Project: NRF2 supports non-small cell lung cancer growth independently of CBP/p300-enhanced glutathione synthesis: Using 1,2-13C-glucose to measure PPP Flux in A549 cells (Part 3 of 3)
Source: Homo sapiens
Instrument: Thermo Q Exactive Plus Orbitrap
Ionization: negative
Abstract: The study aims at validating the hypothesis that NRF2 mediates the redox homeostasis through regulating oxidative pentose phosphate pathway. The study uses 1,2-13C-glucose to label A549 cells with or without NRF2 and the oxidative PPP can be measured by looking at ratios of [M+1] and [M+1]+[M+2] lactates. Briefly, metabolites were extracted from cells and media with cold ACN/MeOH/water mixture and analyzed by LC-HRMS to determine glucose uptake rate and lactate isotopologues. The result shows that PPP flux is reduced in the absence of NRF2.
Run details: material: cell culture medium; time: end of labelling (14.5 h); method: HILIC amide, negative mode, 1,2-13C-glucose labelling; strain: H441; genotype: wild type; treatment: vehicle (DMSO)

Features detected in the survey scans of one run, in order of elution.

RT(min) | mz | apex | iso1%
1.08 | 180.102 | 1.9e5 | -
1.08 | 272.231 | 1.2e5 | -
1.08 | 95.951 | 1.1e5 | -
1.08 | 256.961 | 9.6e4 | -
1.08 | 272.883 | 4.2e5 | -
1.08 | 347.199 | 2.3e5 | 30
1.08 | 125.899 | 8.8e4 | -
1.09 | 227.165 | 1.7e5 | -
1.09 | 463.291 | 1.0e5 | -
1.09 | 143.070 | 2.3e5 | -
1.09 | 267.160 | 1.6e5 | -
1.09 | 169.873 | 9.5e4 | -
1.09 | 164.034 | 8.8e4 | -
1.10 | 114.935 | 3.8e5 | -
1.10 | 415.234 | 1.8e5 | 30
1.10 | 112.039 | 9.0e4 | -
1.11 | 110.974 | 1.5e5 | -
1.11 | 182.045 | 1.4e5 | -
1.11 | 365.980 | 8.1e4 | -
1.11 | 199.849 | 8.1e4 | -
1.11 | 169.876 | 2.6e5 | -
1.11 | 196.852 | 2.2e5 | -
1.11 | 148.969 | 1.4e5 | -
1.12 | 171.873 | 1.3e5 | -
1.12 | 221.081 | 8.9e4 | -
1.12 | 195.854 | 8.2e4 | -
1.12 | 316.890 | 8.2e4 | -
1.12 | 162.913 | 4.0e5 | -
1.12 | 129.990 | 3.0e5 | -
1.12 | 245.894 | 2.3e5 | -
1.12 | 240.902 | 2.3e5 | -
1.12 | 560.875 | 2.1e5 | -
1.12 | 163.911 | 1.2e5 | -
1.12 | 169.086 | 1.2e5 | -
1.12 | 137.891 | 1.1e5 | -
1.12 | 250.892 | 1.0e5 | -
1.12 | 562.874 | 1.0e5 | -
1.12 | 222.952 | 8.9e4 | -
1.12 | 177.908 | 7.8e4 | -
1.13 | 243.899 | 5.2e5 | -
1.13 | 159.918 | 2.0e5 | -
1.13 | 200.128 | 1.9e5 | -
1.13 | 143.990 | 1.7e5 | -
1.13 | 287.197 | 1.1e5 | -
1.13 | 201.905 | 1.0e5 | -
1.13 | 197.851 | 9.7e4 | -
1.13 | 211.133 | 8.3e4 | -
1.13 | 259.166 | 5.1e5 | 17
1.13 | 115.919 | 4.2e5 | -
1.13 | 223.872 | 2.6e5 | -
1.13 | 199.144 | 1.5e5 | -
1.13 | 162.939 | 1.2e5 | -
1.13 | 245.150 | 1.1e5 | -
1.13 | 62.984 | 9.5e4 | -
1.13 | 281.983 | 8.4e4 | -
1.13 | 316.921 | 8.2e4 | -
1.13 | 147.962 | 8.0e4 | -
1.13 | 198.850 | 7.7e4 | -
1.13 | 353.049 | 8.3e5 | 19
1.13 | 136.890 | 8.1e5 | -
1.13 | 221.874 | 4.2e5 | -
1.13 | 378.250 | 1.3e5 | -
1.13 | 231.943 | 1.3e5 | -
1.13 | 606.851 | 1.2e5 | -
1.13 | 219.977 | 1.2e5 | -
1.13 | 346.872 | 1.1e5 | -
1.13 | 348.898 | 1.1e5 | -
1.13 | 227.930 | 8.6e4 | -
1.13 | 243.196 | 7.9e4 | -
1.14 | 135.894 | 2.5e5 | -
1.14 | 604.851 | 1.4e5 | -
1.14 | 313.239 | 1.1e5 | -
1.14 | 302.985 | 9.1e4 | -
1.14 | 458.010 | 2.6e5 | 21
1.15 | 315.254 | 6.2e5 | 21
1.15 | 249.100 | 5.4e5 | -
1.15 | 194.855 | 2.8e5 | -
1.15 | 132.867 | 2.1e5 | -
1.15 | 227.004 | 2.1e5 | -
1.15 | 213.149 | 1.9e5 | -
1.15 | 243.018 | 1.6e5 | -
1.15 | 464.083 | 1.4e5 | -
1.15 | 211.097 | 1.4e5 | -
1.15 | 308.011 | 9.4e4 | -
1.15 | 256.192 | 8.0e4 | -
1.15 | 270.171 | 7.8e4 | -
1.15 | 209.118 | 1.2e6 | 15
1.15 | 143.107 | 9.3e5 | 9
1.15 | 306.014 | 8.4e5 | -
1.15 | 401.088 | 4.8e5 | 22
1.15 | 226.006 | 2.5e5 | -
1.15 | 242.007 | 2.3e5 | -
1.15 | 387.254 | 1.7e5 | -
1.15 | 307.013 | 1.5e5 | -
1.15 | 303.039 | 1.0e5 | -
1.15 | 174.933 | 9.9e4 | -
1.16 | 167.019 | 2.7e5 | -
1.16 | 253.144 | 1.5e5 | -
1.16 | 227.041 | 1.2e5 | -
1.16 | 278.994 | 1.1e5 | -
1.16 | 382.012 | 1.1e5 | -
1.16 | 348.869 | 8.5e4 | -
1.16 | 239.032 | 1.4e5 | -
1.16 | 134.864 | 1.4e5 | -
1.16 | 171.831 | 1.3e5 | -
1.16 | 329.099 | 9.9e4 | -
1.16 | 180.037 | 9.1e4 | -
1.16 | 249.970 | 9.2e5 | -
1.16 | 199.133 | 2.3e5 | -
1.16 | 63.991 | 1.8e5 | -
1.17 | 151.042 | 2.4e5 | -
1.17 | 248.998 | 9.5e4 | -
1.17 | 248.846 | 5.3e5 | -
1.18 | 320.100 | 9.1e4 | -
1.18 | 95.980 | 9.2e4 | -
1.19 | 90.017 | 1.3e5 | -
1.19 | 159.914 | 9.4e4 | -
1.19 | 60.019 | 2.0e5 | -
1.20 | 82.040 | 1.3e5 | -
1.20 | 249.002 | 1.0e5 | -
1.20 | 137.939 | 9.5e4 | -
1.20 | 133.991 | 4.2e5 | -
1.20 | 97.039 | 1.4e5 | -
1.20 | 213.011 | 8.7e4 | -
1.21 | 95.951 | 2.8e5 | -
1.21 | 187.046 | 1.0e5 | -
1.21 | 164.985 | 8.5e4 | -
1.21 | 138.018 | 8.2e4 | -
1.21 | 185.117 | 3.0e5 | -
1.21 | 201.113 | 1.0e5 | -
1.21 | 112.954 | 2.3e5 | -
1.21 | 469.364 | 2.0e5 | -
1.22 | 118.926 | 3.4e5 | -
1.22 | 107.043 | 1.1e5 | -
1.22 | 532.360 | 9.7e4 | -
1.22 | 83.024 | 7.9e5 | -
1.22 | 115.002 | 5.7e5 | -
1.22 | 305.082 | 2.1e5 | 31
1.22 | 127.947 | 1.8e5 | -
1.22 | 120.019 | 1.0e5 | -
1.22 | 427.228 | 9.3e4 | -
1.22 | 116.923 | 8.9e4 | -
1.23 | 265.075 | 9.6e5 | 15
1.23 | 267.090 | 9.0e5 | 9
1.23 | 270.207 | 3.7e5 | 19
1.23 | 60.019 | 1.6e5 | -
1.23 | 94.994 | 1.5e5 | -
1.23 | 185.081 | 8.8e4 | -
1.23 | 354.086 | 1.5e5 | -
1.23 | 215.165 | 1.1e5 | -
1.23 | 298.060 | 9.8e4 | -
1.23 | 94.028 | 9.5e4 | -
1.24 | 249.100 | 4.9e5 | -
1.24 | 154.993 | 3.1e5 | -
1.24 | 217.011 | 2.3e5 | -
1.24 | 418.069 | 1.5e5 | -
1.24 | 265.148 | 1.3e5 | -
1.24 | 251.059 | 1.2e5 | -
1.24 | 227.128 | 8.9e4 | -
1.24 | 116.968 | 8.8e4 | -
1.24 | 301.051 | 8.2e4 | -
1.24 | 99.007 | 7.9e4 | -
1.24 | 156.990 | 9.2e5 | -
1.24 | 433.016 | 5.8e5 | 26
1.24 | 396.087 | 5.7e5 | 20
1.24 | 169.876 | 2.7e5 | -
1.24 | 295.155 | 2.2e5 | -
1.24 | 168.102 | 1.6e5 | -
1.24 | 197.118 | 1.0e5 | -
1.24 | 498.289 | 1.0e5 | -
1.24 | 429.079 | 1.0e5 | -
1.24 | 358.151 | 9.1e4 | -
1.24 | 471.126 | 8.8e4 | -
1.24 | 128.045 | 7.9e4 | -
1.24 | 87.019 | 7.7e4 | -
1.24 | 289.101 | 1.1e6 | -
1.24 | 231.135 | 9.8e5 | 11
1.24 | 115.039 | 8.2e5 | 7
1.24 | 215.014 | 6.3e5 | -
1.24 | 136.990 | 4.6e5 | -
1.24 | 171.113 | 3.5e5 | -
1.24 | 217.119 | 3.4e5 | -
1.24 | 211.097 | 2.9e5 | -
1.24 | 124.990 | 2.5e5 | -
1.24 | 392.229 | 1.9e5 | -
1.24 | 507.056 | 1.9e5 | 30
1.24 | 101.034 | 1.9e5 | -
1.24 | 443.958 | 1.8e5 | -
1.24 | 255.121 | 1.4e5 | -
1.24 | 200.998 | 1.4e5 | -
1.24 | 208.054 | 1.3e5 | -
1.24 | 415.094 | 1.3e5 | -
1.24 | 229.050 | 1.3e5 | -
1.24 | 148.032 | 1.1e5 | -
1.24 | 371.328 | 1.1e5 | -
1.24 | 362.951 | 1.0e5 | -
1.24 | 152.985 | 9.5e4 | -
1.24 | 369.097 | 9.1e4 | -
1.24 | 287.223 | 8.8e4 | -
1.24 | 339.200 | 7.8e4 | -
